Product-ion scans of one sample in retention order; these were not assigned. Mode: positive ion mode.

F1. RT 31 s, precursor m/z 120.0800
mz,intensity
85.0271,5
88.0335,4
91.0514,5
103.0511,14
104.0589,12
110.0150,10
110.0727,12
113.9672,10
114.9712,6
117.0285,6
118.0450,9
120.0803,100

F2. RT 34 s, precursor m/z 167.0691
mz,intensity
78.0019,6
83.0147,5
93.0342,5
100.0720,6
107.0842,8
120.0803,100
121.1433,7
123.0355,5
131.0511,5
135.0285,5
139.0329,4
139.1253,4
162.0064,4
167.0685,46

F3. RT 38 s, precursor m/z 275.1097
mz,intensity
102.0535,7
110.0409,7
111.0421,7
117.1093,10
133.0578,7
145.0621,6
162.0932,9
188.9674,10
198.0386,8
221.0146,9
237.0628,7
239.0934,7
257.1448,7
275.1093,100

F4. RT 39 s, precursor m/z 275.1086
mz,intensity
127.0369,6
133.0307,7
142.0480,8
153.0891,10
167.1025,6
170.0838,8
190.0695,7
198.0637,9
200.9782,7
201.9673,7
217.0941,7
217.1177,8
230.1405,7
275.1062,100

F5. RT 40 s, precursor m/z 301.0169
mz,intensity
108.0705,9
123.0631,7
154.0243,7
181.9699,8
185.0811,10
186.0895,33
221.0561,100
222.0655,19
223.0549,34
237.0641,7
256.0587,8
299.1273,14
299.1479,12
301.0199,13

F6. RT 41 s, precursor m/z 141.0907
mz,intensity
85.0290,8
85.0640,11
93.0696,11
96.0486,10
97.0276,6
97.0628,100
97.0998,6
109.0640,7
113.9585,15
125.0424,11
141.0885,60

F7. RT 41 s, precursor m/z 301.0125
mz,intensity
159.0133,6
169.0478,5
185.0240,5
185.0832,26
186.0887,31
204.0353,8
219.0397,5
221.0191,8
221.0589,100
222.0582,10
223.0526,16
281.0826,5
299.1101,5
299.1388,5

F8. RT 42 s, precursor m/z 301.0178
mz,intensity
147.0340,7
179.0392,7
185.0809,12
186.0896,68
187.0977,10
204.0321,14
206.0796,8
221.0607,100
222.0579,20
223.0544,12
231.0710,8
283.0920,7
299.1493,11
301.0141,20

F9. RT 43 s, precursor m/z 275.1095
mz,intensity
84.0492,9
95.0124,10
113.9526,12
140.0082,12
142.0826,11
182.0494,10
183.0331,10
195.0623,11
199.0586,11
208.0902,11
232.0816,9
236.0566,11
259.1086,14
275.1077,100

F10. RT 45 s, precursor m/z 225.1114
mz,intensity
108.0447,12
115.9595,10
118.9214,9
126.0037,10
131.9753,8
145.1037,11
151.0429,9
153.0879,8
165.0426,10
168.9682,9
181.1327,9
194.0117,11
207.0278,9
225.1086,100

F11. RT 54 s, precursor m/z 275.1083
mz,intensity
137.0218,6
142.9961,5
158.0552,8
158.1183,6
164.1093,8
192.0415,6
195.1065,10
198.1276,5
205.0129,7
209.0482,11
224.9800,5
247.0497,6
258.1631,6
275.1108,100

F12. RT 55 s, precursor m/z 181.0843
mz,intensity
90.9464,47
125.9575,62
125.9777,55
135.0547,49
141.9533,47
143.1031,58
150.0780,66
157.9701,85
158.0586,55
159.9681,100
162.0786,60
165.0898,98
171.1035,66
173.0634,53

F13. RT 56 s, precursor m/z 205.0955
mz,intensity
115.0758,4
130.0659,6
132.0890,8
144.0336,6
146.0582,24
147.0620,8
148.0538,3
151.0885,4
155.0433,5
159.0941,16
169.0903,4
188.0692,100
189.0726,6
192.1369,4

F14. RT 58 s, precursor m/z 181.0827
mz,intensity
89.9387,5
95.0520,3
101.9675,4
113.9627,4
123.0419,4
124.0505,20
125.0887,3
141.9561,26
146.0462,4
150.9539,3
159.9851,4
165.0886,6
178.0383,4
181.0789,100

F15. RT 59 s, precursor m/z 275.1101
mz,intensity
81.0673,6
126.0971,7
127.0739,6
157.0326,6
177.1284,7
187.0059,6
188.0126,6
195.0619,6
201.0405,5
239.1589,6
246.0609,7
257.1131,6
264.1137,6
275.1118,100

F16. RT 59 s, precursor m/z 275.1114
mz,intensity
84.0427,5
89.0572,4
113.0597,6
157.0863,4
171.1200,5
176.0341,5
220.1295,6
225.0937,5
229.0542,4
230.0122,5
243.1240,4
244.0394,6
257.1725,5
275.1111,100

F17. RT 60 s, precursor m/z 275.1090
mz,intensity
126.0459,5
139.0435,8
172.2171,5
174.9732,5
186.9346,5
217.1131,9
227.1214,5
229.1161,5
233.0692,7
249.1074,6
257.1007,8
259.0911,6
273.1288,7
275.1091,100

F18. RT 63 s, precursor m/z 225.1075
mz,intensity
123.0782,7
123.9436,6
127.1105,6
128.9525,10
136.9299,11
141.9597,7
151.0708,7
158.9780,7
161.0506,7
184.9723,6
189.1331,9
198.1255,7
209.1463,7
225.1089,100

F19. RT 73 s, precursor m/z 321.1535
mz,intensity
109.0313,7
188.9102,6
227.0473,7
243.0771,7
259.1184,7
275.0750,8
281.0817,6
288.9435,6
302.1063,7
303.1454,24
304.1473,9
319.1365,25
319.1940,6
321.1543,100

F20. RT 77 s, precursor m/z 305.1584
mz,intensity
116.0070,10
127.9747,8
160.0963,11
178.1579,8
183.1058,10
187.0387,8
230.1259,10
233.1020,11
257.0545,10
268.0194,13
294.9176,8
303.0991,15
303.1472,18
305.1559,100

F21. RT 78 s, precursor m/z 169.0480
mz,intensity
81.0293,8
100.0404,9
111.0055,7
113.9630,7
130.0526,17
138.9428,7
141.0515,41
141.9680,8
144.0366,9
146.0603,8
151.0762,27
151.1119,8
153.0511,7
169.0509,100

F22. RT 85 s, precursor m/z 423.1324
mz,intensity
123.0415,33
139.0389,54
147.0423,8
183.1022,8
189.0505,6
204.0294,7
221.0828,7
223.0943,100
224.0975,9
225.1103,21
291.0872,86
292.0941,17
391.1378,8
421.1922,7

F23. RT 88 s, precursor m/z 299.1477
mz,intensity
89.0583,7
95.0085,5
123.0079,5
131.0648,5
133.0853,18
177.0992,12
197.0057,7
218.9934,6
225.0790,6
230.0240,7
258.0591,6
283.1764,100
297.1722,6
299.1454,7

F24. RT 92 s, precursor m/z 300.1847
mz,intensity
89.0584,24
107.0692,5
133.0845,25
135.1131,4
137.0580,22
177.1084,9
195.1213,10
239.1493,4
281.1359,7
281.1822,4
283.1762,100
284.1762,9
285.1785,6
298.1313,4

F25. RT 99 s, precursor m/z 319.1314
mz,intensity
101.0821,9
116.0714,9
149.0578,12
150.0524,7
155.1038,6
162.0935,9
167.0407,6
205.0486,8
230.8941,7
231.0891,6
271.1635,6
303.1332,16
303.1678,8
319.1357,100

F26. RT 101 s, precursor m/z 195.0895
mz,intensity
89.0551,5
138.0666,23
160.9558,7
163.0447,8
176.1090,7
176.9794,7
177.1130,13
184.9788,8
195.0904,100

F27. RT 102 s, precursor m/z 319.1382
mz,intensity
111.0306,4
143.0492,3
150.0587,3
163.0796,3
167.0716,3
193.0529,5
205.0865,4
227.0892,6
248.0714,3
261.1266,11
263.0959,3
303.1416,4
317.1538,6
319.1362,100

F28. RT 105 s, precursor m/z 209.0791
mz,intensity
123.0780,6
125.1088,8
148.0454,8
148.0727,7
153.0012,6
163.0913,9
167.9779,9
168.0051,7
169.0473,6
178.1296,8
187.0326,6
192.1013,10
204.9933,9
209.0796,100

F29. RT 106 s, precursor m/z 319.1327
mz,intensity
115.0773,3
154.9895,4
156.0607,4
161.0996,4
202.0462,6
205.1272,5
209.0767,4
229.1225,3
237.0527,3
251.0969,4
263.0964,4
303.0226,4
317.1294,6
319.1363,100

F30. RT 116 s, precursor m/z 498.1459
mz,intensity
97.0275,7
125.0569,7
133.0476,8
153.0509,11
154.0630,8
185.0808,100
186.0864,6
209.0809,14
227.0914,12
281.1039,17
283.1476,10
311.1119,7
317.1264,7
498.1490,14

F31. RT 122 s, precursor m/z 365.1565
mz,intensity
126.0550,4
135.0622,4
159.0777,4
171.1074,7
187.0934,3
247.1446,4
264.0423,6
279.1071,3
305.1570,7
347.1815,4
349.2097,6
363.1266,11
363.1641,100
365.1582,99

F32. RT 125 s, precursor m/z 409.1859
mz,intensity
189.0564,10
209.0762,11
241.1340,8
260.0659,6
271.0825,5
343.0811,5
355.0692,5
360.9661,5
368.2283,31
369.2325,10
375.1169,7
391.1899,34
407.1819,22
409.1906,100

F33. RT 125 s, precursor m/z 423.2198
mz,intensity
183.1156,7
193.0849,5
204.1359,4
209.0753,5
241.0400,5
291.0843,12
318.1250,4
324.0056,5
337.0708,4
346.0960,8
391.1901,6
405.9016,5
421.1736,4
423.2229,100

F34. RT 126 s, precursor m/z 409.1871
mz,intensity
177.1115,3
185.1155,3
209.0816,4
228.1278,2
237.1096,2
243.0515,2
251.1216,4
321.1285,2
327.1982,3
368.2278,32
369.2257,3
391.1981,17
407.1872,12
409.1910,100

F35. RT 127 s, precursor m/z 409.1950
mz,intensity
189.1280,14
209.0785,20
221.0787,9
223.0972,13
243.0625,13
261.0674,9
305.0712,10
314.0951,9
316.0787,8
368.2224,34
391.1941,100
392.2181,10
407.1193,10
407.1895,36

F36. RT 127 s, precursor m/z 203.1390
mz,intensity
87.0559,18
89.0338,11
95.0859,7
99.0777,7
115.1132,6
123.0784,30
140.0382,9
151.0730,9
169.0864,32
170.0925,11
181.0592,9
187.0958,25
187.1166,11
203.1368,100

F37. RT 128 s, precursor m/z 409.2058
mz,intensity
109.0289,11
178.0800,9
181.0515,11
183.0696,10
209.0792,19
211.1663,10
241.1358,11
278.1109,16
278.3141,14
338.0937,9
368.2314,37
391.1939,72
392.1939,27
407.1888,100

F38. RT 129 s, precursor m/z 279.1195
mz,intensity
87.0449,11
119.0831,10
135.0698,17
178.1183,11
206.0701,10
218.8131,10
223.0904,15
231.0499,11
232.0517,10
244.1257,14
250.1535,11
263.0567,11
268.0725,10
279.1204,100

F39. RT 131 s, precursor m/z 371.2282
mz,intensity
89.0590,100
90.0621,7
90.0722,6
91.0772,11
133.0867,96
143.0753,6
177.1121,72
178.1160,8
185.0720,8
221.1319,7
283.1714,8
327.2071,14
369.1780,9
371.2290,97

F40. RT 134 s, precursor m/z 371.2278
mz,intensity
87.0429,8
89.0592,86
90.0647,4
91.0744,3
133.0846,100
134.0928,5
177.1121,52
178.1156,3
221.1415,8
265.1629,8
283.1739,9
327.1965,5
371.2286,97

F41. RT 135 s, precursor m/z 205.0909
mz,intensity
126.0437,1
134.0934,1
139.0486,2
145.0119,2
148.0555,2
149.0854,1
161.0647,10
162.0519,1
163.0267,2
183.0775,15
184.0848,1
189.0433,2
196.0784,1
205.0912,100

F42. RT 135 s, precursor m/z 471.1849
mz,intensity
161.0548,3
179.0651,5
183.0758,5
234.0882,13
243.0913,3
244.0853,3
310.0573,3
335.0400,3
441.1826,4
468.2496,29
469.1644,18
469.2139,6
469.2447,9
471.1835,100

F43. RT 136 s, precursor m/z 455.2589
mz,intensity
189.0526,6
247.0643,6
251.0778,6
283.0813,6
303.1131,8
373.1141,6
409.1759,23
410.1807,9
412.2543,34
413.2539,6
435.2028,11
436.2251,9
453.2306,100
455.2536,29

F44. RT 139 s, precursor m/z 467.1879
mz,intensity
129.0989,3
135.1167,3
153.1292,2
225.1103,6
265.1359,2
267.1623,3
281.1299,3
283.1519,3
325.3291,3
405.2093,6
449.1808,3
450.1779,5
465.2379,4
467.1903,100

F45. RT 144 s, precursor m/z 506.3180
mz,intensity
133.0864,26
163.0749,9
177.1112,11
221.1132,9
239.1425,14
265.1043,11
265.1419,22
267.1575,11
327.2016,9
335.0553,9
437.2381,9
449.2374,11
489.2875,100
490.2899,19

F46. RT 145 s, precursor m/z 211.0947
mz,intensity
91.0552,8
111.0788,8
127.1080,6
131.0000,8
137.0614,8
153.0899,11
155.0700,9
166.0766,9
167.1094,10
175.0710,11
193.1158,15
193.9936,7
200.0874,8
211.0954,100

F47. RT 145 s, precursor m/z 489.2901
mz,intensity
89.0602,25
90.0633,14
103.0798,14
133.0851,46
177.1105,26
181.0852,13
231.1269,15
239.1501,16
257.0841,14
265.1396,17
439.2522,13
487.1663,13
487.1948,16
489.2944,100

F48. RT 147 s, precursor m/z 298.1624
mz,intensity
101.0612,8
131.0527,7
139.0828,10
141.0538,8
143.0863,7
165.0866,12
180.0822,8
184.0086,14
193.1222,11
279.1393,19
280.1530,8
281.1774,7
296.1809,11
298.1647,100

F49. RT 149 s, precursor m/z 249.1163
mz,intensity
127.0083,4
129.0704,5
141.0718,4
159.0796,7
161.0628,13
170.0705,4
183.0745,5
189.0444,3
204.0792,4
205.0878,4
207.0555,7
227.1063,21
233.0681,6
249.1142,100

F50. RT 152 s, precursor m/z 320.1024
mz,intensity
105.0687,18
132.9589,13
155.0330,14
159.0827,19
167.0732,24
174.9662,21
179.0708,19
187.0713,25
189.0910,30
197.1191,16
249.1116,100
269.0118,28
281.0068,14
320.1032,19

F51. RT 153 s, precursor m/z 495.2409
mz,intensity
151.0367,4
163.0733,5
205.0634,4
211.0729,4
249.1042,4
251.1276,6
265.1031,4
267.1586,10
279.1366,4
353.1102,6
435.2164,4
437.2386,8
493.2603,8
495.2418,100

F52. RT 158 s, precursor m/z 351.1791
mz,intensity
137.0609,9
151.0362,19
156.1022,18
179.0681,9
193.1315,9
207.0652,11
250.0795,9
250.1516,11
264.1148,12
264.1652,14
304.1307,11
333.1750,11
349.1736,14
351.1765,100

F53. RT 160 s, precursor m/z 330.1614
mz,intensity
89.0578,8
109.0639,8
151.0737,14
161.0660,9
211.0751,15
224.0815,11
233.0918,8
237.0912,17
275.1109,13
287.1242,20
311.1295,33
312.1388,9
313.1399,8
330.1598,100

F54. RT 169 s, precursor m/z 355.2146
mz,intensity
80.0536,16
87.0412,11
89.0577,100
107.0693,11
133.0845,60
137.0574,20
139.0848,16
177.1129,25
192.1000,12
239.1504,11
261.0448,13
282.0969,21
291.0976,22
353.1941,32

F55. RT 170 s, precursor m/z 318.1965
mz,intensity
80.0522,13
89.0585,100
102.0671,34
124.0808,32
133.0851,93
134.0908,6
146.0948,9
155.0975,12
167.0403,8
175.0958,6
177.1135,29
221.1373,11
265.1705,6
283.1542,8

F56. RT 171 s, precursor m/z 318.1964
mz,intensity
80.0538,28
87.0429,8
89.0586,55
102.0669,22
124.0789,16
133.0857,100
146.0947,12
155.0978,19
165.0561,9
167.0349,29
168.1031,8
177.1133,42
181.0509,7
213.1127,9

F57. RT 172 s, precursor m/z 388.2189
mz,intensity
87.0450,21
89.0579,100
101.0593,10
133.0845,42
166.0915,12
173.0738,11
177.1144,25
188.1006,16
216.1116,10
217.0994,10
305.1535,9
327.1772,46
349.1810,25
388.2171,13

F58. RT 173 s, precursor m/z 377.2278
mz,intensity
87.0452,7
89.0586,100
90.0625,6
101.0592,16
133.0852,71
145.0871,7
161.0981,13
177.1121,39
189.1132,13
192.1138,7
193.0852,8
205.1225,6
327.2001,9
377.2268,16

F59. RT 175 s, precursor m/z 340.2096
mz,intensity
80.0538,12
89.0586,100
90.0617,7
102.0663,22
111.0734,5
124.0797,21
133.0849,87
146.0939,13
155.0987,32
177.1127,45
192.0256,6
199.1263,6
221.1383,10
222.1426,6

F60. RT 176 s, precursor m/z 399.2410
mz,intensity
89.0585,100
133.0846,71
139.0842,8
145.0867,14
155.1005,11
161.0969,10
177.1122,33
221.1384,9
236.1458,8
283.1746,9
327.1999,10
383.1594,11
397.2140,12
399.2410,11

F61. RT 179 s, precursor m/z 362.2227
mz,intensity
80.0540,21
87.0424,14
89.0586,95
102.0673,29
124.0800,23
133.0858,100
134.0874,12
146.0934,7
155.0984,38
177.1120,71
190.1296,8
199.1188,7
213.1140,7
221.1388,24

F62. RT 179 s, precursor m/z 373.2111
mz,intensity
89.0601,100
102.0692,17
133.0818,56
135.1172,24
144.0768,85
166.0919,96
177.1118,81
188.1037,42
193.1544,37
210.1165,21
211.1692,62
212.1762,17
221.1415,26
265.1629,18

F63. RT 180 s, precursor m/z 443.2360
mz,intensity
89.0589,12
133.0842,8
145.0164,2
203.1065,2
229.0931,2
349.1866,3
405.2184,3
432.2447,5
432.7491,4
438.2495,2
440.2282,7
440.7285,13
441.2234,7
443.2364,100

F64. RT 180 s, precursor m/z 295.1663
mz,intensity
95.0825,4
121.0400,18
141.0925,3
143.0830,3
143.1060,3
153.0957,4
165.0542,3
193.1303,4
195.1024,4
267.1377,4
277.1589,36
278.1579,9
293.1410,3
295.1667,100

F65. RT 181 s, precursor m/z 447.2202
mz,intensity
89.0582,6
151.0356,4
207.1373,4
327.1750,5
385.1802,4
393.2604,4
401.2102,5
407.2331,5
427.2071,5
431.2263,4
444.2383,4
445.1124,7
445.2357,10
447.2191,100

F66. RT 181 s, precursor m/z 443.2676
mz,intensity
87.0440,9
89.0586,96
101.0583,18
133.0853,100
145.0846,12
177.1129,46
183.1107,7
189.1133,12
214.1313,7
221.1359,12
239.1502,14
327.1991,8
440.7290,7
441.2390,9

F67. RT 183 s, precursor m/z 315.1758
mz,intensity
107.0479,36
108.0541,4
121.0646,9
133.0634,39
149.0627,4
151.0364,3
171.0773,3
177.0948,9
191.1096,6
197.0553,3
211.0737,3
279.1535,3
297.1497,6
315.1778,100

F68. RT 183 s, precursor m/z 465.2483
mz,intensity
89.0579,12
133.0850,13
189.1099,3
247.1348,5
291.1589,3
317.1532,3
402.2215,4
437.2376,8
454.2610,16
454.7640,4
462.2391,26
462.2893,4
462.7407,22
465.2486,100

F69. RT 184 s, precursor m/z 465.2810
mz,intensity
87.0419,10
89.0585,100
99.0425,11
101.0581,20
133.0847,96
177.1111,87
195.1209,14
233.1426,17
427.2475,11
454.2567,17
462.2347,15
462.7443,17
463.1865,13
463.2331,21

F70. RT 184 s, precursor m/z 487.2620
mz,intensity
89.0584,10
133.0848,10
145.0840,2
177.1118,5
291.1607,4
437.2394,4
476.2717,20
476.7713,5
481.2620,2
484.2541,33
484.7549,19
485.2566,8
485.7591,2
487.2621,100

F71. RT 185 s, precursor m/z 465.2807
mz,intensity
87.0429,7
89.0588,100
101.0603,10
133.0852,93
134.0911,6
145.0851,13
155.0992,6
177.1126,57
189.1118,8
221.1354,12
239.1498,7
258.1565,7
265.1638,9
327.2048,7

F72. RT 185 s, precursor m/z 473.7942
mz,intensity
89.0585,97
101.0610,16
133.0845,100
177.1102,34
221.1378,23
236.1460,15
258.1540,10
305.1611,11
349.1856,10
361.1799,9
393.2116,18
437.2332,13
465.2823,12
465.7758,10

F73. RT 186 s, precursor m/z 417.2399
mz,intensity
89.0582,100
133.0852,95
144.0780,55
155.1000,45
166.0890,44
167.0691,35
168.0807,15
177.1131,66
188.1029,23
199.1239,26
210.1157,15
221.1396,26
232.1302,21
417.2338,14

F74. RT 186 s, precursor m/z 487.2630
mz,intensity
89.0579,9
133.0843,8
269.1470,3
275.1507,6
277.0998,4
350.2086,3
393.2195,4
437.2310,3
462.2423,3
476.2706,12
476.7737,5
484.2545,27
484.7552,23
487.2613,100

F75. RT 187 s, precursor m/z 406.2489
mz,intensity
80.0547,23
89.0590,100
124.0794,25
133.0831,68
177.1122,35
181.0502,29
199.1253,47
221.1420,18
223.0884,18
243.0359,19
249.0501,19
389.2031,15
403.7025,19
404.2183,25

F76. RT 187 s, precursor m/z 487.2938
mz,intensity
89.0590,87
101.0589,14
133.0852,100
134.0883,7
145.0839,12
155.0993,8
177.1116,57
183.1137,8
189.1113,7
214.1290,10
221.1404,20
283.1758,10
327.1997,8
371.2264,7

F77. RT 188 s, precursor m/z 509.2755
mz,intensity
89.0589,11
133.0841,8
181.0497,23
182.0543,4
343.1035,4
437.2372,3
481.2641,3
493.2599,4
498.2874,9
498.7881,5
506.2650,23
506.7702,14
507.2686,6
509.2751,100

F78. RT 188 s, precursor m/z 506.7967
mz,intensity
89.0585,65
133.0847,75
145.0171,10
177.1095,21
181.0491,100
291.1595,14
313.1760,12
343.1026,15
449.2319,15
487.2926,29
493.2593,11
498.2848,65
498.7864,38
505.2415,11

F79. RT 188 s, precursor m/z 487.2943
mz,intensity
89.0584,100
101.0621,7
133.0855,74
134.0884,7
145.0839,8
177.1109,42
189.1131,9
192.1175,7
221.1388,10
233.1344,6
265.1656,7
327.1972,8
371.2275,9
415.2497,9

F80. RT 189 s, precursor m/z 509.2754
mz,intensity
89.0588,16
133.0853,11
144.0788,4
177.1136,3
181.0495,24
325.0957,3
437.2367,4
493.2567,3
498.2871,6
498.7806,6
506.2663,26
506.7663,17
507.2627,12
509.2743,100

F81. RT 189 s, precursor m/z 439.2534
mz,intensity
89.0604,100
102.0666,20
124.0813,23
133.0847,82
144.0739,49
166.0889,30
177.1121,56
188.1020,26
221.1385,33
232.1180,19
428.2596,31
437.1879,23
437.2175,49
437.2500,81

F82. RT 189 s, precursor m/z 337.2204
mz,intensity
133.0870,4
153.0934,6
165.0502,3
187.1327,100
188.1385,21
189.0410,4
191.1214,3
229.1437,9
235.0885,3
273.1492,4
301.1738,4
335.1779,19

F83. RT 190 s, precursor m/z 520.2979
mz,intensity
89.0590,100
90.0606,9
101.0580,11
133.0852,74
177.1112,29
194.1045,9
247.1346,12
258.1578,13
305.1505,13
437.2390,14
481.2614,12
493.2608,10
509.3072,25
520.2928,25

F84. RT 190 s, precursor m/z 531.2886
mz,intensity
89.0579,6
133.0862,7
177.1096,3
393.2129,3
437.2360,4
481.2577,4
493.2627,4
520.2945,10
520.7968,9
521.3000,3
528.2809,26
528.7819,15
529.2811,9
531.2892,100

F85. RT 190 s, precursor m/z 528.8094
mz,intensity
89.0588,100
133.0843,73
177.1122,25
181.0483,17
247.1369,17
258.1603,14
349.1820,15
379.2165,15
393.2088,20
481.2609,28
509.3083,39
520.2983,58
520.7992,64
525.2867,20

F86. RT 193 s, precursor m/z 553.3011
mz,intensity
89.0583,9
133.0847,7
177.1132,4
184.0706,4
299.1539,4
437.2285,5
493.2618,4
542.3115,9
542.8109,9
543.3082,4
550.2941,29
550.7924,16
551.3024,10
553.3026,100

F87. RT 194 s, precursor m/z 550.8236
mz,intensity
87.0455,17
89.0597,71
133.0864,100
177.1123,30
313.1674,25
393.2105,17
437.2360,16
489.2809,23
493.2493,20
520.2964,21
531.8186,16
542.3071,70
542.8079,28
549.2902,54

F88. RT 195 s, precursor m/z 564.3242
mz,intensity
87.0426,28
89.0589,100
133.0847,86
145.0844,16
177.1095,37
221.1408,21
247.1302,30
393.2202,18
481.2623,23
493.2597,20
525.3441,20
561.2525,16
562.3462,15
564.3255,25

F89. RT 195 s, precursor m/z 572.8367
mz,intensity
89.0566,63
133.0853,90
177.1101,50
275.1465,29
291.1558,37
313.1598,33
438.2363,33
481.2594,30
557.3183,27
564.3251,100
564.8228,85
569.3094,33
570.3331,29
571.2651,29

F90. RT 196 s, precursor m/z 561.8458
mz,intensity
87.0422,24
89.0591,51
101.0564,17
133.0843,100
177.1107,39
194.1058,16
203.1095,16
269.1493,17
325.1042,17
393.2091,17
525.2869,22
559.2751,30
560.2311,19
561.8428,16

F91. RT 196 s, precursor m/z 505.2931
mz,intensity
89.0595,79
133.0851,100
134.0891,12
144.0773,32
155.0974,19
166.0918,45
177.1118,70
188.1039,51
199.1280,13
221.1391,25
232.1264,14
254.1423,22
265.1707,21
503.2536,12
